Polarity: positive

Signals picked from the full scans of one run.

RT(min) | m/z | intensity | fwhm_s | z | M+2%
2.13 | 544.517 | 4.3e3 | 2 | 2 | -
2.13 | 367.955 | 4.0e3 | 2 | - | -
2.13 | 505.564 | 4.0e3 | 2 | - | -
2.13 | 589.492 | 3.8e3 | 2 | 3 | -
2.13 | 505.707 | 3.7e3 | 2 | - | -
2.13 | 435.816 | 3.5e3 | 3 | - | -
2.13 | 489.935 | 3.4e3 | 2 | 3 | -
2.13 | 453.558 | 9.3e3 | 2 | 3 | -
2.13 | 384.114 | 7.4e3 | 2 | - | -
2.13 | 413.700 | 6.0e3 | 2 | - | -
2.13 | 368.854 | 5.8e3 | 2 | 3 | -
2.13 | 396.707 | 5.7e3 | 2 | - | -
2.13 | 335.916 | 4.3e3 | 2 | 2 | -
2.13 | 388.716 | 3.2e3 | 2 | - | -
2.13 | 281.147 | 3.2e3 | 2 | - | -
2.13 | 552.781 | 3.1e3 | 2 | - | -
2.14 | 397.219 | 1.7e4 | 2 | 3 | -
2.14 | 315.191 | 1.2e4 | 2 | 3 | -
2.14 | 315.718 | 7.1e3 | 2 | 2 | -
2.14 | 236.070 | 6.6e3 | 7 | - | -
2.14 | 604.770 | 5.6e3 | 2 | 2 | -
2.14 | 409.867 | 3.8e3 | 2 | - | -
2.14 | 236.999 | 3.8e3 | 2 | - | -
2.14 | 336.169 | 3.5e3 | 2 | - | -
2.15 | 494.086 | 1.2e4 | 3 | 3 | -
2.15 | 592.502 | 8.5e3 | 3 | 1 | -
2.15 | 493.921 | 8.2e3 | 2 | 3 | -
2.15 | 472.279 | 5.8e3 | 2 | 2 | -
2.15 | 406.198 | 5.4e3 | 2 | 2 | -
2.15 | 740.623 | 4.7e3 | 2 | 2 | -
2.15 | 461.249 | 4.5e3 | 1 | - | -
2.15 | 595.323 | 4.1e3 | 2 | 2 | -
2.15 | 600.291 | 3.2e3 | 2 | - | -
2.15 | 592.699 | 1.4e4 | 3 | - | -
2.15 | 592.902 | 1.3e4 | 3 | - | -
2.15 | 273.098 | 1.3e4 | 2 | 3 | -
2.15 | 801.314 | 1.2e4 | 2 | 1 | -
2.15 | 390.170 | 1.1e4 | 2 | 2 | -
2.15 | 247.128 | 1.1e4 | 2 | - | -
2.15 | 401.160 | 1.0e4 | 2 | 2 | -
2.15 | 823.295 | 1.0e4 | 2 | 1 | -
2.15 | 521.270 | 9.0e3 | 2 | 2 | -
2.15 | 348.185 | 9.0e3 | 2 | - | -
2.15 | 593.102 | 7.8e3 | 3 | - | -
2.15 | 420.133 | 7.1e3 | 2 | 2 | -
2.15 | 325.666 | 6.8e3 | 2 | - | -
2.15 | 407.213 | 4.6e3 | 1 | - | -
2.15 | 360.499 | 4.5e3 | 2 | 3 | -
2.15 | 413.112 | 4.2e3 | 2 | - | -
2.15 | 465.632 | 3.5e3 | 2 | - | -
2.15 | 431.127 | 3.5e3 | 1 | - | -
2.15 | 462.626 | 3.5e3 | 2 | - | -
2.16 | 688.821 | 7.3e3 | 2 | 2 | -
2.16 | 285.750 | 6.5e3 | 2 | - | -
2.16 | 593.301 | 5.0e3 | 3 | - | -
2.16 | 201.122 | 4.2e3 | 3 | - | -
2.16 | 444.892 | 3.7e3 | 2 | 3 | -
2.16 | 562.799 | 3.2e3 | 2 | 2 | -
2.16 | 466.878 | 3.1e3 | 2 | - | -
2.16 | 375.537 | 3.1e3 | 2 | 3 | -
2.16 | 329.184 | 4.6e3 | 3 | - | -
2.16 | 330.111 | 4.4e3 | 2 | - | -
2.16 | 263.154 | 3.4e3 | 4 | - | -
2.16 | 223.105 | 3.3e3 | 2 | - | -
2.17 | 267.169 | 1.4e4 | 2 | 2 | -
2.17 | 350.223 | 5.4e3 | 2 | - | -
2.17 | 286.141 | 5.3e3 | 2 | - | -
2.17 | 400.833 | 3.5e3 | 2 | - | -
2.17 | 600.748 | 3.4e3 | 1 | 2 | -
2.17 | 633.325 | 1.7e4 | 3 | - | -
2.17 | 514.052 | 1.1e4 | 3 | - | -
2.17 | 422.554 | 1.0e4 | 3 | - | -
2.17 | 642.058 | 9.6e3 | 2 | 2 | -
2.17 | 333.213 | 9.4e3 | 2 | - | -
2.17 | 513.850 | 9.2e3 | 2 | - | -
2.17 | 533.329 | 6.8e3 | 2 | - | -
2.17 | 388.216 | 5.7e3 | 1 | - | -
2.17 | 843.762 | 4.6e3 | 3 | - | -
2.17 | 387.210 | 4.3e3 | 3 | - | -
2.17 | 419.381 | 3.6e3 | 2 | - | -
2.17 | 173.127 | 3.3e3 | 2 | - | -
2.18 | 642.307 | 1.2e4 | 2 | - | -
2.18 | 507.063 | 1.1e4 | 3 | - | -
2.18 | 442.276 | 7.8e3 | 2 | - | -
2.18 | 243.133 | 5.8e3 | 3 | - | -
2.18 | 457.773 | 5.3e3 | 2 | - | -
2.18 | 473.274 | 5.3e3 | 2 | 2 | -
2.18 | 315.853 | 5.2e3 | 2 | - | -
2.18 | 419.214 | 4.5e3 | 2 | 3 | -
2.18 | 143.116 | 4.1e3 | 3 | - | -
2.18 | 365.147 | 4.1e3 | 1 | - | -
2.18 | 528.242 | 4.0e3 | 2 | - | -
2.18 | 642.807 | 3.8e3 | 3 | - | -
2.18 | 273.173 | 3.8e3 | 2 | - | -
2.18 | 651.796 | 3.6e3 | 3 | - | -
2.18 | 547.212 | 3.4e3 | 2 | 2 | -
2.18 | 428.544 | 3.1e3 | 2 | - | -
2.18 | 305.518 | 7.0e3 | 2 | 3 | -
2.18 | 642.815 | 4.4e3 | 2 | - | -
2.18 | 344.685 | 3.7e3 | 4 | - | -
2.19 | 463.581 | 5.2e3 | 2 | - | -
2.19 | 497.209 | 5.2e3 | 1 | - | -
2.19 | 722.312 | 4.8e3 | 2 | 1 | -
2.19 | 251.584 | 4.4e3 | 2 | - | -
2.19 | 380.634 | 1.3e4 | 2 | 2 | -
2.19 | 464.213 | 1.2e4 | 2 | 1 | -
2.19 | 337.125 | 7.1e3 | 2 | - | -
2.19 | 266.180 | 4.8e3 | 2 | - | -
2.19 | 558.707 | 4.3e3 | 2 | - | -
2.20 | 336.629 | 1.4e4 | 2 | - | -
2.20 | 331.510 | 1.4e4 | 2 | - | -
2.20 | 207.109 | 1.3e4 | 2 | 1 | -
2.20 | 416.154 | 8.5e3 | 2 | 2 | -
2.20 | 630.732 | 8.2e3 | 2 | 2 | -
2.20 | 634.305 | 8.2e3 | 2 | - | -
2.20 | 375.196 | 7.6e3 | 2 | 2 | -
2.20 | 597.762 | 6.9e3 | 2 | 2 | -
2.20 | 411.493 | 5.0e3 | 2 | - | -
2.20 | 616.734 | 4.8e3 | 2 | 2 | -
2.20 | 673.223 | 3.9e3 | 2 | 2 | -
2.20 | 374.181 | 3.4e3 | 1 | - | -
2.20 | 793.350 | 3.2e3 | 2 | - | -
2.20 | 325.502 | 3.1e3 | 1 | - | -
2.20 | 505.007 | 8.8e3 | 2 | - | -
2.20 | 504.757 | 7.5e3 | 2 | 2 | -
2.20 | 496.755 | 6.1e3 | 2 | - | -
2.20 | 257.975 | 6.0e3 | 9 | 1 | -
2.20 | 672.672 | 3.1e3 | 2 | 3 | -
2.21 | 456.902 | 1.4e4 | 2 | 3 | -
2.21 | 218.148 | 6.4e3 | 3 | - | -
2.21 | 257.499 | 6.0e3 | 2 | - | -
2.21 | 385.748 | 4.2e3 | 2 | 2 | -
2.21 | 329.204 | 3.3e3 | 2 | - | -
2.21 | 296.662 | 5.7e3 | 2 | - | -
2.21 | 364.719 | 4.8e3 | 2 | - | -
2.21 | 244.165 | 4.3e3 | 3 | - | -
2.21 | 169.045 | 4.2e3 | 121 | - | -
2.22 | 402.187 | 1.3e4 | 2 | 2 | -
2.22 | 460.227 | 4.5e3 | 3 | - | -
2.22 | 266.177 | 4.3e3 | 2 | - | -
2.22 | 529.238 | 4.1e3 | 2 | - | -
2.22 | 405.675 | 3.9e3 | 2 | - | -
2.22 | 403.557 | 3.3e3 | 1 | - | -
2.22 | 524.755 | 3.3e3 | 3 | - | -
2.22 | 381.473 | 3.3e3 | 2 | - | -
2.22 | 297.168 | 1.6e4 | 2 | 2 | -
2.22 | 261.782 | 7.2e3 | 2 | - | -
2.22 | 762.418 | 5.7e3 | 2 | 2 | -
2.22 | 254.135 | 5.7e3 | 2 | - | -
2.22 | 751.416 | 5.7e3 | 2 | 1 | -
2.22 | 392.169 | 5.2e3 | 2 | 2 | -
2.22 | 345.210 | 5.2e3 | 2 | 2 | -
2.22 | 486.632 | 4.2e3 | 2 | 3 | -
2.22 | 195.062 | 3.4e3 | 2 | - | -
2.23 | 373.194 | 1.8e4 | 1 | 2 | -
2.23 | 630.345 | 1.4e4 | 3 | 1 | -
2.23 | 356.205 | 9.7e3 | 2 | 2 | -
2.23 | 452.686 | 6.7e3 | 2 | - | -
2.23 | 395.175 | 5.1e3 | 2 | - | -
2.23 | 366.711 | 4.9e3 | 2 | - | -
2.23 | 403.157 | 3.4e3 | 2 | - | -
2.23 | 388.152 | 3.1e3 | 2 | - | -
2.23 | 729.411 | 1.9e4 | 2 | 1 | 9
2.23 | 441.691 | 1.7e4 | 2 | 2 | -
2.23 | 376.207 | 1.7e4 | 2 | 2 | -
2.23 | 430.915 | 1.7e4 | 2 | - | -
2.23 | 256.459 | 1.3e4 | 2 | 3 | -
2.23 | 255.945 | 1.1e4 | 2 | - | -
2.23 | 329.942 | 9.5e3 | 2 | - | -
2.23 | 860.400 | 6.5e3 | 2 | 1 | -
2.23 | 213.159 | 6.1e3 | 2 | - | -
2.23 | 330.193 | 5.9e3 | 2 | - | -
2.23 | 430.227 | 4.8e3 | 2 | - | -
2.23 | 236.999 | 4.3e3 | 5 | - | -
2.23 | 439.583 | 4.2e3 | 2 | 3 | -
2.23 | 457.734 | 3.6e3 | 2 | - | -
2.23 | 492.163 | 3.2e3 | 2 | - | -
2.23 | 334.647 | 3.1e3 | 2 | - | -
2.24 | 294.795 | 5.4e3 | 2 | - | -
2.24 | 472.768 | 4.0e3 | 2 | 2 | -
2.24 | 485.357 | 3.8e3 | 1 | - | -
2.24 | 629.749 | 9.0e3 | 2 | 1 | -
2.24 | 427.545 | 7.6e3 | 2 | 3 | -
2.24 | 613.771 | 7.6e3 | 3 | 2 | -
2.24 | 304.384 | 6.0e3 | 2 | - | -
2.24 | 313.179 | 4.5e3 | 2 | - | -
2.24 | 424.698 | 3.9e3 | 2 | 2 | -
2.24 | 650.217 | 3.8e3 | 3 | 1 | -
2.24 | 650.729 | 3.8e3 | 3 | 2 | -
2.24 | 672.235 | 3.5e3 | 3 | 2 | -
2.24 | 600.549 | 3.5e3 | 2 | 2 | -
2.24 | 323.124 | 3.4e3 | 2 | - | -
2.24 | 368.716 | 3.4e3 | 2 | - | -
2.24 | 241.979 | 3.1e3 | 5 | - | -
2.25 | 664.247 | 1.7e4 | 3 | 2 | -
2.25 | 406.175 | 1.1e4 | 2 | - | -
2.25 | 400.185 | 7.9e3 | 2 | 3 | -
2.25 | 703.727 | 6.1e3 | 3 | 2 | -
2.25 | 435.252 | 5.9e3 | 3 | - | -
2.25 | 392.860 | 5.3e3 | 2 | - | -
2.25 | 403.482 | 5.3e3 | 2 | - | -
2.25 | 299.884 | 5.0e3 | 2 | - | -
2.25 | 561.239 | 4.8e3 | 1 | 2 | -
2.25 | 406.513 | 3.8e3 | 2 | - | -
2.25 | 435.448 | 3.7e3 | 2 | - | -
2.25 | 386.854 | 3.6e3 | 1 | - | -
2.25 | 313.869 | 3.5e3 | 2 | - | -
2.25 | 89.506 | 3.3e3 | 136 | - | -
2.25 | 304.634 | 3.2e3 | 2 | - | -
2.25 | 543.556 | 3.1e3 | 2 | - | -
2.25 | 412.832 | 3.1e3 | 2 | - | -
2.26 | 480.259 | 5.2e3 | 2 | 2 | -
2.26 | 435.048 | 4.8e3 | 2 | - | -
2.26 | 543.804 | 3.6e3 | 1 | - | -
2.26 | 586.337 | 1.0e4 | 2 | 2 | -
2.26 | 270.191 | 5.3e3 | 3 | - | -
2.26 | 390.213 | 5.1e3 | 2 | - | -
2.26 | 532.286 | 4.8e3 | 2 | - | -
2.26 | 315.713 | 4.6e3 | 2 | - | -
2.26 | 285.622 | 4.2e3 | 3 | - | -
2.27 | 236.070 | 6.1e3 | 4 | - | -
2.27 | 476.757 | 1.5e4 | 2 | 2 | -
2.27 | 418.265 | 1.3e4 | 2 | - | -
2.27 | 229.152 | 1.1e4 | 2 | - | -
2.27 | 328.670 | 8.9e3 | 2 | 2 | -
2.27 | 618.383 | 8.8e3 | 2 | 1 | -
2.27 | 273.951 | 7.3e3 | 2 | - | -
2.27 | 704.844 | 6.4e3 | 2 | 2 | -
2.27 | 392.697 | 6.0e3 | 1 | - | -
2.27 | 482.880 | 5.3e3 | 2 | - | -
2.27 | 369.171 | 5.1e3 | 2 | - | -
2.27 | 362.410 | 5.0e3 | 2 | - | -
2.27 | 462.225 | 4.2e3 | 3 | - | -
2.27 | 364.718 | 3.7e3 | 2 | - | -
2.27 | 428.259 | 3.2e3 | 4 | - | -
2.28 | 318.177 | 1.7e4 | 3 | 3 | -
2.28 | 181.071 | 1.5e4 | 2 | 1 | -
2.28 | 715.833 | 1.4e4 | 2 | 2 | -
2.28 | 484.886 | 8.6e3 | 2 | 3 | -
2.28 | 726.821 | 8.3e3 | 2 | 2 | -
2.28 | 362.661 | 4.3e3 | 2 | - | -
2.28 | 147.035 | 3.4e3 | 25 | - | -
2.28 | 201.121 | 3.2e3 | 2 | - | -
2.28 | 327.522 | 5.5e3 | 2 | 3 | -
2.28 | 390.890 | 4.2e3 | 2 | - | -
2.28 | 766.301 | 3.4e3 | 2 | 2 | -
2.29 | 417.703 | 1.0e4 | 2 | - | -
2.29 | 327.168 | 8.7e3 | 2 | 2 | -
2.29 | 407.190 | 8.1e3 | 3 | - | -
2.29 | 417.954 | 7.4e3 | 2 | - | -
2.29 | 556.605 | 7.1e3 | 2 | 3 | -
2.29 | 218.151 | 6.6e3 | 10 | - | -
2.29 | 815.421 | 5.8e3 | 2 | 2 | -
2.29 | 357.641 | 5.7e3 | 2 | - | -
2.29 | 516.315 | 5.5e3 | 1 | - | -
2.29 | 236.995 | 3.9e3 | 2 | - | -
2.29 | 366.722 | 3.6e3 | 3 | - | -
2.29 | 420.219 | 3.3e3 | 2 | - | -
2.29 | 340.683 | 1.1e4 | 3 | - | -
2.29 | 446.260 | 5.7e3 | 4 | - | -
2.29 | 176.554 | 5.0e3 | 263 | - | -
2.29 | 615.377 | 4.5e3 | 2 | - | -
2.29 | 560.769 | 4.2e3 | 2 | - | -
2.29 | 359.657 | 3.9e3 | 3 | 2 | -
2.29 | 338.205 | 3.3e3 | 1 | - | -
2.29 | 553.789 | 3.1e3 | 2 | 2 | -
2.30 | 255.945 | 1.3e4 | 5 | 1 | -
2.30 | 239.145 | 1.2e4 | 3 | - | -
2.30 | 392.706 | 6.9e3 | 2 | - | -
2.30 | 364.179 | 4.5e3 | 2 | - | -
2.30 | 279.475 | 4.0e3 | 2 | - | -
2.30 | 358.179 | 4.0e3 | 2 | - | -
2.30 | 456.769 | 3.9e3 | 2 | 2 | -
2.30 | 298.168 | 1.8e4 | 2 | - | -
2.30 | 239.149 | 9.1e3 | 3 | - | -
2.30 | 272.933 | 7.4e3 | 26 | - | -
2.30 | 418.717 | 7.1e3 | 2 | 2 | -
2.30 | 239.966 | 6.6e3 | 11 | - | -
2.30 | 409.538 | 5.6e3 | 2 | 3 | -
2.30 | 437.177 | 5.2e3 | 2 | 2 | -
2.30 | 594.828 | 5.2e3 | 2 | 2 | -
2.30 | 230.138 | 4.8e3 | 4 | - | -
2.30 | 392.957 | 4.2e3 | 2 | - | -
2.30 | 277.103 | 3.6e3 | 2 | - | -
2.31 | 361.889 | 1.1e4 | 2 | 3 | -
2.31 | 383.734 | 4.7e3 | 3 | - | -
2.31 | 502.265 | 4.6e3 | 3 | - | -
2.31 | 711.332 | 4.6e3 | 2 | 2 | -
2.31 | 136.061 | 4.5e3 | 5 | - | -
2.31 | 502.070 | 3.3e3 | 2 | - | -
2.31 | 358.542 | 3.2e3 | 1 | - | -
2.31 | 375.192 | 3.2e3 | 2 | - | -
2.31 | 139.018 | 9.2e3 | 155 | - | -
2.31 | 427.694 | 4.4e3 | 2 | - | -
2.31 | 498.255 | 4.2e3 | 2 | - | -
2.31 | 353.218 | 3.6e3 | 4 | - | -
2.31 | 323.199 | 3.4e3 | 3 | - | -
2.32 | 285.691 | 9.0e3 | 3 | - | -
2.32 | 487.792 | 8.2e3 | 2 | 2 | -
2.32 | 351.203 | 4.7e3 | 2 | 2 | -
2.32 | 338.181 | 3.9e3 | 2 | 3 | -
2.32 | 438.628 | 3.6e3 | 2 | - | -
2.32 | 319.857 | 3.6e3 | 2 | 3 | -
2.32 | 460.724 | 3.2e3 | 2 | - | -
2.32 | 293.678 | 3.1e3 | 3 | - | -
2.32 | 634.342 | 1.4e4 | 2 | 2 | -
2.32 | 623.351 | 9.6e3 | 2 | 2 | -
2.32 | 479.047 | 8.7e3 | 3 | - | -
2.32 | 623.860 | 5.8e3 | 2 | - | -
2.32 | 474.514 | 5.6e3 | 3 | - | -
2.32 | 598.807 | 4.8e3 | 3 | - | -
2.32 | 399.545 | 4.3e3 | 4 | - | -
2.32 | 631.332 | 4.0e3 | 3 | 2 | -
2.32 | 479.648 | 3.6e3 | 2 | - | -
2.32 | 598.559 | 3.3e3 | 3 | 2 | -
2.32 | 673.822 | 3.3e3 | 2 | 2 | -
2.33 | 346.222 | 1.1e4 | 2 | - | -
2.33 | 479.251 | 1.0e4 | 2 | - | -
2.33 | 601.367 | 8.6e3 | 2 | 2 | -
2.33 | 612.360 | 7.7e3 | 2 | 2 | -
2.33 | 479.449 | 7.6e3 | 2 | - | -
2.33 | 474.259 | 6.0e3 | 3 | 2 | -
2.33 | 379.609 | 4.8e3 | 3 | - | -
2.33 | 379.810 | 3.8e3 | 2 | - | -
2.33 | 399.382 | 3.5e3 | 2 | - | -
2.33 | 533.268 | 3.1e3 | 2 | - | -
2.33 | 560.607 | 5.1e3 | 2 | 3 | -
2.33 | 292.171 | 4.9e3 | 2 | 3 | -
2.33 | 449.700 | 4.5e3 | 1 | 2 | -
2.33 | 370.211 | 4.2e3 | 2 | - | -
2.33 | 454.210 | 3.9e3 | 2 | 2 | -
2.34 | 170.060 | 1.9e4 | 2 | - | -
2.34 | 159.091 | 1.4e4 | 2 | - | -
2.34 | 117.057 | 1.1e4 | 2 | - | -
2.34 | 289.049 | 1.1e4 | 2 | - | -
2.34 | 132.081 | 1.1e4 | 2 | 1 | -
2.34 | 115.053 | 1.0e4 | 2 | - | -
2.34 | 435.238 | 9.4e3 | 3 | - | -
2.34 | 130.064 | 7.2e3 | 2 | - | -
2.34 | 178.132 | 7.0e3 | 2 | - | -
2.34 | 142.064 | 6.5e3 | 2 | - | -
2.34 | 359.228 | 5.7e3 | 2 | - | -
2.34 | 306.038 | 4.8e3 | 2 | - | -
2.34 | 300.137 | 4.5e3 | 2 | - | -
2.34 | 145.083 | 4.3e3 | 1 | - | -
2.34 | 437.751 | 3.8e3 | 2 | - | -
2.34 | 373.002 | 3.7e3 | 2 | - | -
2.34 | 243.044 | 3.6e3 | 2 | - | -
2.34 | 436.254 | 3.6e3 | 3 | 1 | -
2.34 | 160.075 | 3.2e3 | 2 | - | -
2.34 | 457.759 | 5.6e3 | 2 | 2 | -
2.34 | 329.193 | 3.5e3 | 2 | - | -
2.34 | 622.326 | 3.4e3 | 2 | - | -
2.35 | 340.189 | 5.5e3 | 2 | - | -
2.35 | 509.779 | 4.5e3 | 1 | - | -
2.35 | 307.697 | 3.4e3 | 2 | - | -
2.35 | 493.238 | 3.1e3 | 7 | - | -
2.35 | 708.365 | 9.7e3 | 3 | 2 | -
2.35 | 590.310 | 9.4e3 | 2 | - | -
2.35 | 387.555 | 6.4e3 | 2 | - | -
2.35 | 453.207 | 3.4e3 | 2 | - | -
2.36 | 471.052 | 1.3e4 | 2 | - | -
2.36 | 588.558 | 1.3e4 | 2 | - | -
2.36 | 708.356 | 1.2e4 | 3 | - | -
2.36 | 566.892 | 1.1e4 | 2 | - | -
2.36 | 708.108 | 8.3e3 | 2 | 2 | -
2.36 | 567.089 | 8.0e3 | 3 | - | -
2.36 | 566.689 | 7.7e3 | 2 | - | -
2.36 | 369.201 | 7.2e3 | 2 | 3 | -
2.36 | 590.061 | 6.2e3 | 2 | 2 | -
2.36 | 236.070 | 5.3e3 | 10 | - | -
2.36 | 471.451 | 4.9e3 | 3 | - | -
2.36 | 567.291 | 4.7e3 | 3 | - | -
2.36 | 589.059 | 4.5e3 | 3 | - | -
2.36 | 236.999 | 4.5e3 | 11 | - | -
2.36 | 472.450 | 4.3e3 | 3 | - | -
2.36 | 501.738 | 3.8e3 | 4 | - | -
2.36 | 574.279 | 3.5e3 | 3 | - | -
2.36 | 717.843 | 3.3e3 | 2 | 2 | -
2.37 | 471.046 | 1.3e4 | 2 | - | -
2.37 | 470.851 | 1.1e4 | 3 | - | -
2.37 | 471.250 | 1.1e4 | 3 | 1 | 35
2.37 | 456.478 | 9.9e3 | 2 | 2 | -
2.37 | 588.305 | 9.8e3 | 3 | 2 | -
2.37 | 510.219 | 9.6e3 | 2 | - | -
2.37 | 548.164 | 6.7e3 | 2 | - | -
2.37 | 416.438 | 6.7e3 | 2 | - | -
2.37 | 532.200 | 5.7e3 | 2 | - | -
2.37 | 574.480 | 5.5e3 | 2 | - | -
2.37 | 554.584 | 5.3e3 | 2 | 3 | -
2.37 | 399.218 | 4.5e3 | 2 | 3 | -
2.37 | 346.859 | 3.4e3 | 3 | 3 | -
2.37 | 266.598 | 3.2e3 | 2 | - | -
2.37 | 456.727 | 1.1e4 | 3 | - | -
2.37 | 346.195 | 9.5e3 | 2 | 2 | -
2.37 | 416.189 | 8.8e3 | 2 | - | -
2.37 | 386.628 | 5.7e3 | 2 | - | -
2.37 | 734.299 | 5.0e3 | 2 | 1 | -
2.37 | 365.383 | 4.3e3 | 3 | - | -
2.37 | 147.035 | 3.7e3 | 19 | - | -
